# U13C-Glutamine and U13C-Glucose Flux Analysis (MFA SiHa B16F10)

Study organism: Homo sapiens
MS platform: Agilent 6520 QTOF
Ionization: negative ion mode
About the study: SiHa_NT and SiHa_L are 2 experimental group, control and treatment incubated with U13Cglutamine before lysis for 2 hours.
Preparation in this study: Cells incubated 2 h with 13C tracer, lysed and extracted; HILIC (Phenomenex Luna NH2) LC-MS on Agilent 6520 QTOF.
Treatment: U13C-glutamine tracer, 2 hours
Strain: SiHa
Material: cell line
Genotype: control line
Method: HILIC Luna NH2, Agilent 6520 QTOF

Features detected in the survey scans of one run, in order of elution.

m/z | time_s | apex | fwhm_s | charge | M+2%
475.297 | 932 | 9.8e2 | 15 | 1 | -
283.264 | 933 | 1.2e3 | 55 | - | -
193.056 | 933 | 1.0e3 | 10 | - | -
150.934 | 934 | 1.4e3 | 53 | - | -
245.114 | 935 | 2.1e3 | 14 | - | -
449.288 | 935 | 1.5e3 | 107 | - | -
259.121 | 935 | 1.3e3 | 18 | - | -
310.092 | 935 | 1.2e3 | 14 | - | -
318.145 | 935 | 1.1e3 | 12 | - | -
461.290 | 935 | 1.1e3 | 21 | - | -
261.126 | 935 | 1.0e3 | 16 | - | -
336.898 | 936 | 1.6e3 | 54 | - | -
325.165 | 936 | 1.1e3 | 22 | - | -
176.930 | 936 | 9.5e2 | 12 | - | -
263.008 | 937 | 2.4e3 | 21 | - | -
233.048 | 937 | 1.6e3 | 14 | - | -
288.910 | 937 | 1.1e3 | 30 | - | -
247.047 | 938 | 1.9e3 | 20 | - | -
361.188 | 938 | 1.1e3 | 32 | - | -
196.993 | 938 | 9.4e2 | 21 | - | -
208.934 | 939 | 2.0e3 | 53 | - | -
473.287 | 939 | 1.1e3 | 23 | - | -
304.167 | 939 | 9.1e2 | 39 | - | -
239.059 | 940 | 2.7e3 | 16 | - | -
286.911 | 940 | 2.5e3 | 29 | - | -
231.097 | 940 | 2.1e3 | 10 | - | -
233.924 | 940 | 2.0e3 | 26 | - | -
275.105 | 940 | 1.4e3 | 51 | - | -
210.926 | 940 | 1.2e3 | 36 | - | -
432.259 | 940 | 1.1e3 | 30 | - | -
390.250 | 940 | 1.0e3 | 48 | - | -
310.902 | 941 | 1.9e3 | 31 | - | -
217.093 | 941 | 1.4e3 | 13 | - | -
253.021 | 942 | 1.4e3 | 27 | - | -
267.104 | 942 | 1.4e3 | 4 | - | -
285.097 | 942 | 1.4e3 | 11 | - | -
254.959 | 942 | 9.0e2 | 41 | - | -
433.293 | 943 | 2.0e3 | 31 | - | -
234.923 | 943 | 1.8e3 | 30 | - | -
132.936 | 943 | 1.2e3 | 25 | - | -
